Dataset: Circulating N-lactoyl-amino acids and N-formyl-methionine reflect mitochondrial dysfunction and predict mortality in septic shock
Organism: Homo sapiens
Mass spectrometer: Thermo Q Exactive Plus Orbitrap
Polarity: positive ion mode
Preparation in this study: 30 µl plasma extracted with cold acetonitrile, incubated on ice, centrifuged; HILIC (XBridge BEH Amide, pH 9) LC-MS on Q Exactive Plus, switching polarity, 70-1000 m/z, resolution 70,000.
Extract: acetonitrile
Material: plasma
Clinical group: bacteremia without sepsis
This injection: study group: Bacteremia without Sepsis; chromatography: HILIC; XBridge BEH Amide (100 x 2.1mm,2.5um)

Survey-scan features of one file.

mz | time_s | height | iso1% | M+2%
112.039 | 231 | 5.3e4 | - | -
648.367 | 231 | 4.3e4 | - | -
518.170 | 231 | 3.8e4 | - | -
593.363 | 231 | 3.8e4 | - | -
364.142 | 231 | 3.4e4 | - | -
290.105 | 231 | 3.3e4 | - | -
266.106 | 231 | 3.3e4 | - | -
419.163 | 231 | 3.2e4 | - | -
144.066 | 232 | 3.0e5 | - | -
118.065 | 232 | 2.3e5 | - | -
513.299 | 232 | 1.6e5 | 37 | -
704.253 | 232 | 1.4e5 | 25 | -
269.138 | 232 | 1.4e5 | - | -
553.294 | 232 | 1.3e5 | - | -
144.044 | 232 | 1.2e5 | - | -
206.117 | 232 | 1.2e5 | - | -
300.057 | 232 | 8.0e4 | - | -
355.113 | 232 | 8.0e4 | - | -
598.321 | 232 | 7.4e4 | - | -
666.170 | 232 | 7.3e4 | - | -
528.316 | 232 | 6.2e4 | - | -
305.149 | 232 | 5.5e4 | - | -
241.056 | 232 | 5.2e4 | - | -
535.196 | 232 | 5.1e4 | - | -
312.155 | 232 | 4.5e4 | - | -
710.378 | 232 | 3.7e4 | - | -
346.131 | 232 | 3.5e4 | - | -
114.037 | 232 | 3.5e4 | - | -
322.106 | 232 | 3.4e4 | - | -
180.087 | 232 | 3.3e4 | - | -
137.046 | 233 | 7.4e5 | 5 | -
298.114 | 233 | 3.7e5 | 11 | -
698.233 | 233 | 3.3e5 | 36 | 11
257.226 | 233 | 2.6e5 | 24 | -
166.072 | 233 | 2.5e5 | - | -
530.103 | 233 | 1.4e5 | - | -
222.076 | 233 | 1.1e5 | - | -
134.060 | 233 | 1.1e5 | - | -
269.088 | 233 | 1.0e5 | - | -
646.416 | 233 | 1.0e5 | - | -
360.068 | 233 | 7.9e4 | - | -
260.070 | 233 | 5.9e4 | - | -
239.106 | 233 | 4.2e4 | - | -
726.235 | 233 | 3.8e4 | - | -
209.117 | 233 | 3.5e4 | - | -
173.128 | 234 | 6.6e5 | 8 | -
430.316 | 234 | 2.9e5 | 28 | -
99.055 | 234 | 1.9e5 | - | -
720.215 | 234 | 1.0e5 | 39 | -
545.362 | 234 | 1.0e5 | 34 | -
529.294 | 234 | 6.8e4 | - | -
482.228 | 234 | 6.5e4 | - | -
235.133 | 234 | 5.5e4 | - | -
172.133 | 234 | 4.9e4 | - | -
245.096 | 234 | 4.7e4 | - | -
142.061 | 234 | 4.5e4 | - | -
250.988 | 234 | 3.8e4 | - | -
253.143 | 234 | 3.8e4 | - | -
186.112 | 234 | 3.8e4 | - | -
630.386 | 234 | 3.7e4 | - | -
178.053 | 234 | 3.3e4 | - | -
172.072 | 236 | 2.2e5 | - | -
96.922 | 236 | 2.1e5 | - | -
511.283 | 236 | 2.0e5 | 31 | -
155.045 | 236 | 1.6e5 | - | -
168.065 | 236 | 1.6e5 | - | -
162.058 | 236 | 1.5e5 | - | -
170.081 | 236 | 1.4e5 | - | -
134.027 | 236 | 1.4e5 | - | -
125.071 | 236 | 1.3e5 | - | -
263.102 | 236 | 1.3e5 | - | -
237.087 | 236 | 1.1e5 | - | -
378.115 | 236 | 1.1e5 | - | -
270.170 | 236 | 1.1e5 | - | -
89.035 | 236 | 9.5e4 | - | -
145.032 | 236 | 8.8e4 | - | -
156.077 | 236 | 8.4e4 | - | -
408.179 | 236 | 8.3e4 | - | -
343.005 | 236 | 7.8e4 | - | -
301.060 | 236 | 7.8e4 | - | -
182.081 | 236 | 7.7e4 | - | -
203.081 | 236 | 7.7e4 | - | -
110.071 | 236 | 6.9e4 | - | -
85.040 | 236 | 6.6e4 | - | -
88.022 | 236 | 6.5e4 | - | -
345.002 | 236 | 6.2e4 | - | -
300.180 | 236 | 6.2e4 | - | -
98.919 | 236 | 6.1e4 | - | -
189.087 | 236 | 6.0e4 | - | -
254.824 | 236 | 5.8e4 | - | -
188.092 | 236 | 5.7e4 | - | -
112.896 | 236 | 5.6e4 | - | -
291.119 | 236 | 5.5e4 | - | -
159.076 | 236 | 5.4e4 | - | -
140.903 | 236 | 4.5e4 | - | -
431.220 | 236 | 3.9e4 | - | -
145.061 | 236 | 3.8e4 | - | -
248.103 | 236 | 3.7e4 | - | -
274.165 | 236 | 3.3e4 | - | -
162.076 | 236 | 3.2e4 | - | -
258.818 | 236 | 3.2e4 | - | -
80.948 | 237 | 7.6e5 | - | -
448.196 | 237 | 4.9e5 | 24 | -
82.945 | 237 | 3.2e5 | - | -
104.071 | 237 | 2.3e5 | - | -
544.305 | 237 | 1.9e5 | 33 | -
128.933 | 237 | 1.6e5 | - | -
543.345 | 237 | 1.3e5 | - | -
414.187 | 237 | 1.2e5 | - | -
152.071 | 237 | 9.8e4 | - | -
198.862 | 237 | 9.6e4 | - | -
196.865 | 237 | 8.9e4 | - | -
158.045 | 237 | 7.1e4 | - | -
138.906 | 237 | 7.0e4 | - | -
256.820 | 237 | 6.3e4 | - | -
130.930 | 237 | 5.8e4 | - | -
244.850 | 237 | 5.2e4 | - | -
208.118 | 237 | 4.7e4 | - | -
568.348 | 237 | 4.4e4 | - | -
246.847 | 237 | 4.3e4 | - | -
341.008 | 237 | 4.2e4 | - | -
323.160 | 237 | 3.9e4 | - | -
314.779 | 237 | 3.5e4 | - | -
234.876 | 237 | 3.5e4 | - | -
718.021 | 237 | 3.4e4 | - | -
716.024 | 237 | 3.2e4 | - | -
272.794 | 237 | 3.1e4 | - | -
153.055 | 237 | 3.1e4 | - | -
501.262 | 238 | 3.5e5 | 29 | -
275.106 | 238 | 1.4e5 | - | -
162.112 | 238 | 8.5e4 | - | -
238.071 | 238 | 7.0e4 | - | -
183.069 | 238 | 6.2e4 | - | -
174.112 | 238 | 6.2e4 | - | -
186.891 | 238 | 4.4e4 | - | -
313.100 | 238 | 4.1e4 | - | -
180.065 | 238 | 4.1e4 | - | -
224.074 | 238 | 4.0e4 | - | -
347.961 | 238 | 3.4e4 | - | -
209.048 | 240 | 1.1e5 | - | -
227.052 | 240 | 6.6e4 | - | -
505.294 | 240 | 4.6e4 | - | -
307.019 | 241 | 2.2e5 | - | -
542.289 | 241 | 1.3e5 | - | -
73.076 | 241 | 1.1e5 | - | -
136.048 | 241 | 8.2e4 | - | -
195.087 | 241 | 6.9e4 | - | -
497.249 | 241 | 3.4e4 | - | -
176.037 | 242 | 2.9e5 | - | -
104.992 | 242 | 1.3e5 | - | -
533.091 | 242 | 7.8e4 | - | -
309.016 | 242 | 6.6e4 | - | -
130.065 | 243 | 5.7e5 | 11 | -
138.055 | 243 | 5.2e5 | - | -
157.076 | 243 | 4.0e5 | - | -
265.035 | 243 | 2.3e5 | - | -
175.086 | 243 | 2.3e5 | - | -
675.351 | 243 | 1.7e5 | - | -
107.049 | 243 | 1.5e5 | - | -
158.083 | 243 | 1.4e5 | - | -
355.004 | 243 | 1.3e5 | - | -
428.300 | 243 | 1.1e5 | - | -
467.152 | 243 | 8.3e4 | - | -
576.223 | 243 | 8.0e4 | - | -
427.159 | 243 | 6.3e4 | - | -
541.330 | 243 | 4.7e4 | - | -
536.250 | 243 | 3.6e4 | - | -
80.049 | 244 | 5.9e5 | - | -
88.076 | 244 | 4.7e5 | - | -
206.094 | 244 | 4.2e5 | - | -
475.132 | 244 | 3.4e5 | 23 | -
170.060 | 244 | 3.1e5 | - | -
517.330 | 244 | 2.8e5 | 25 | -
143.073 | 244 | 2.2e5 | - | -
218.092 | 244 | 1.9e5 | - | -
431.168 | 244 | 1.9e5 | - | -
679.222 | 244 | 1.5e5 | - | -
189.067 | 244 | 1.5e5 | - | -
221.092 | 244 | 1.5e5 | - | -
338.149 | 244 | 1.5e5 | - | -
701.203 | 244 | 1.5e5 | 38 | -
219.076 | 244 | 1.4e5 | - | -
351.031 | 244 | 1.3e5 | - | -
560.306 | 244 | 1.3e5 | - | -
115.054 | 244 | 1.2e5 | - | -
142.065 | 244 | 1.2e5 | - | -
160.076 | 244 | 1.1e5 | - | -
74.023 | 244 | 1.0e5 | - | -
462.196 | 244 | 9.9e4 | - | -
138.013 | 244 | 8.7e4 | - | -
481.254 | 244 | 8.7e4 | - | -
499.246 | 244 | 8.0e4 | - | -
353.170 | 244 | 7.7e4 | - | -
145.076 | 244 | 7.5e4 | - | -
333.078 | 244 | 6.7e4 | - | -
176.128 | 244 | 6.5e4 | - | -
519.346 | 244 | 5.9e4 | - | -
111.092 | 244 | 5.0e4 | - | -
135.003 | 244 | 4.9e4 | - | -
501.197 | 244 | 4.8e4 | - | -
